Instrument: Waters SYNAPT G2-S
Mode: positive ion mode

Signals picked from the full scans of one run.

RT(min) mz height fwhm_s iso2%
3.72 366.137 2.5e4 5 -
3.72 693.175 2.2e4 8 9
3.72 315.074 1.8e4 7 -
3.75 279.685 2.7e4 7 -
3.75 253.117 1.6e4 5 -
3.75 262.138 1.1e4 5 -
3.76 377.110 4.2e4 5 -
3.76 263.086 1.1e4 5 -
3.76 230.247 1.0e4 118 -
3.76 342.146 1.0e4 5 -
3.78 751.228 2.0e5 25 9
3.78 291.128 1.9e4 4 -
3.80 205.154 3.6e5 6 1
3.80 146.081 1.9e4 6 -
3.80 258.144 1.6e4 4 -
3.81 184.073 8.9e4 4 -
3.81 233.149 2.6e4 4 -
3.81 144.102 1.9e4 4 -
3.83 290.144 8.1e4 4 -
3.83 746.206 2.9e4 4 -
3.83 730.232 1.7e4 4 -
3.85 347.227 1.5e4 4 -
3.87 360.031 5.9e4 4 -
3.87 589.144 5.0e4 4 11
3.87 344.057 2.7e4 4 -
3.87 262.139 1.9e4 4 -
3.87 458.078 1.7e4 4 -
3.87 322.075 1.7e4 3 -
3.88 309.164 1.6e5 4 2
3.88 273.143 2.3e4 4 -
3.88 225.123 1.7e4 4 -
3.90 175.118 7.6e4 4 1
3.92 319.160 2.5e4 4 -
3.92 705.179 1.5e4 5 13
3.92 318.200 1.4e4 4 -
3.93 252.133 3.0e4 3 -
3.99 189.159 1.4e6 6 1
3.99 130.086 1.8e5 6 1
3.99 144.138 1.2e4 6 -
4.00 260.196 1.1e5 5 -
4.00 375.221 2.2e4 5 -
4.00 144.102 1.1e4 9 -
4.02 892.267 1.1e4 5 -
4.10 246.180 1.8e5 5 -
4.12 357.247 7.2e5 7 2
4.12 627.196 2.4e4 3 -
4.17 175.144 1.7e5 5 -
4.17 325.158 5.7e4 4 -
4.17 363.114 3.7e4 4 -
4.19 188.175 8.8e4 10 -
4.19 369.247 2.6e4 6 -
4.19 171.149 1.2e4 11 -
4.22 298.186 2.1e5 6 2
4.22 239.113 6.8e4 6 1
4.25 487.209 1.3e5 4 4
4.25 525.165 6.0e4 4 11
4.25 347.226 1.2e4 5 -
4.25 509.191 1.1e4 4 -
4.32 357.222 1.7e4 5 -
4.36 429.242 3.5e4 8 -
4.90 731.131 5.7e4 97 15
4.90 715.157 1.1e4 6 -
5.05 287.243 2.5e4 17 2
5.16 171.149 3.4e4 17 -
5.18 188.176 5.6e4 16 -
5.71 951.266 1.3e4 6 -
9.97 751.227 8.7e5 6 10
9.97 731.130 6.8e5 6 14
9.97 715.156 2.6e4 6 9
9.99 710.201 2.9e5 5 8
9.99 693.175 9.1e4 5 9
9.99 429.237 2.2e4 6 12
9.99 738.231 1.7e4 6 11
9.99 822.325 1.4e4 6 12
10.01 346.308 1.5e4 7 -
10.02 304.298 2.6e6 6 2
10.02 457.268 4.5e4 6 11
10.02 212.236 3.5e4 6 -
10.02 348.324 1.4e4 7 -
10.04 332.329 3.7e6 7 2
10.04 240.267 5.3e4 7 -
10.04 358.365 1.9e4 8 -
10.04 326.376 1.6e4 8 -
10.06 485.299 1.5e4 6 15
10.07 360.360 1.5e6 8 3
10.07 430.386 3.2e4 9 5
10.07 268.298 2.1e4 8 -
10.09 1117.327 6.8e4 7 22
10.09 1097.229 3.8e4 8 27
10.09 1059.274 3.2e4 8 20
10.09 1076.300 1.6e4 8 24
10.11 536.161 4.1e4 7 31
10.11 388.391 2.7e4 9 -
10.11 1013.661 1.7e4 7 31
10.11 585.351 1.5e4 7 16
10.15 458.469 2.0e5 8 5
10.15 340.392 1.9e4 11 -
10.15 130.159 1.4e4 12 -
10.17 610.180 2.1e5 7 39
10.17 721.501 3.2e4 9 16
10.17 663.450 2.3e4 9 18
10.17 999.682 1.8e4 9 -
10.19 486.500 1.4e5 10 5
10.19 299.256 1.2e4 10 -
10.19 311.256 9.9e3 9 -
10.21 684.198 4.6e5 9 50
10.21 368.423 1.4e5 13 3
10.21 313.272 3.4e4 10 -
10.21 339.287 1.3e4 10 -
10.21 411.395 1.0e4 9 -
10.22 705.499 1.6e4 12 16
10.22 705.127 9.8e3 10 60
10.24 514.531 2.8e5 11 6
10.24 957.672 1.7e4 10 28
10.24 985.703 1.4e4 11 33
10.24 638.567 1.1e4 12 -
10.26 719.516 1.2e4 12 -
10.27 758.216 4.0e5 10 58
10.27 761.215 1.0e5 10 14
10.27 779.145 1.0e4 9 63
10.33 666.598 4.4e4 14 -
10.33 640.583 3.5e4 13 13
10.33 692.612 2.7e4 14 -
10.33 943.692 1.2e4 12 35
10.33 656.577 1.2e4 11 -
10.33 654.597 9.8e3 15 -
10.34 832.234 2.1e5 10 65
10.36 338.340 1.3e4 75 -
10.36 607.561 1.1e4 12 -
10.38 668.613 5.6e4 16 11
10.38 570.593 1.7e4 13 -
10.38 960.720 1.3e4 15 -
10.38 638.603 1.2e4 16 -
10.39 961.716 1.4e4 15 -
10.39 684.609 1.2e4 12 -
10.39 902.685 1.2e4 13 35
10.41 906.253 1.3e5 11 77
10.41 533.525 1.7e4 11 -
10.41 916.701 1.3e4 13 36
10.43 694.625 4.3e4 18 -
10.43 828.686 2.0e4 12 -
10.43 738.654 1.6e4 12 -
10.43 930.717 1.4e4 15 -
10.43 814.671 1.3e4 12 -
10.43 507.509 1.3e4 11 -
10.43 880.751 1.0e4 14 40
10.45 522.593 2.4e4 17 -
10.45 712.639 1.3e4 12 -
10.45 726.654 1.2e4 12 -
10.45 799.615 1.2e4 14 -
10.46 752.670 3.1e4 13 -
10.46 696.644 3.1e4 20 14
10.46 963.721 2.4e4 14 26
10.46 764.670 2.3e4 12 -
10.46 493.422 1.9e4 16 -
10.46 790.685 1.6e4 13 -
10.46 467.406 1.6e4 17 -
10.46 773.599 1.2e4 13 -
10.46 944.733 1.1e4 12 -
10.46 929.714 1.1e4 15 -
10.49 980.271 7.6e4 13 89
10.49 778.686 4.0e4 13 -
10.49 842.702 3.5e4 13 -
10.49 908.784 1.6e4 15 37
10.49 519.437 1.2e4 16 -
10.49 761.598 9.8e3 15 -
10.51 550.625 1.4e5 21 7
10.51 766.686 6.7e4 13 -
10.51 856.717 3.9e4 12 27
10.51 507.437 3.1e4 16 -
10.51 740.670 2.9e4 14 14
10.51 801.630 2.7e4 17 -
10.51 481.422 2.4e4 17 -
10.51 813.630 2.3e4 15 -
10.51 804.701 2.2e4 14 -
10.51 787.614 1.9e4 14 -
10.51 775.614 1.2e4 15 -
10.51 425.323 9.9e3 39 -
10.51 535.540 9.9e3 13 -
10.53 792.701 8.2e4 14 -
10.53 495.437 6.4e4 19 6
10.53 754.685 4.1e4 15 16
10.53 533.453 1.5e4 19 -
10.53 839.646 1.3e4 16 -
10.54 780.701 9.9e4 15 -
10.54 818.717 4.7e4 14 -
10.54 870.733 4.7e4 15 -
10.54 827.646 2.5e4 17 -
10.54 844.731 1.7e4 13 -
10.54 936.815 1.1e4 16 28
10.56 806.717 1.0e5 15 -
10.56 509.453 9.3e4 20 -
10.56 521.453 8.3e4 18 -
10.56 547.468 4.4e4 19 -
10.56 896.759 1.8e4 14 -
10.58 535.468 9.4e4 20 -
10.58 768.701 7.7e4 16 12
10.58 1054.290 4.4e4 16 99
10.58 832.732 4.2e4 16 -
10.58 815.646 3.9e4 19 -
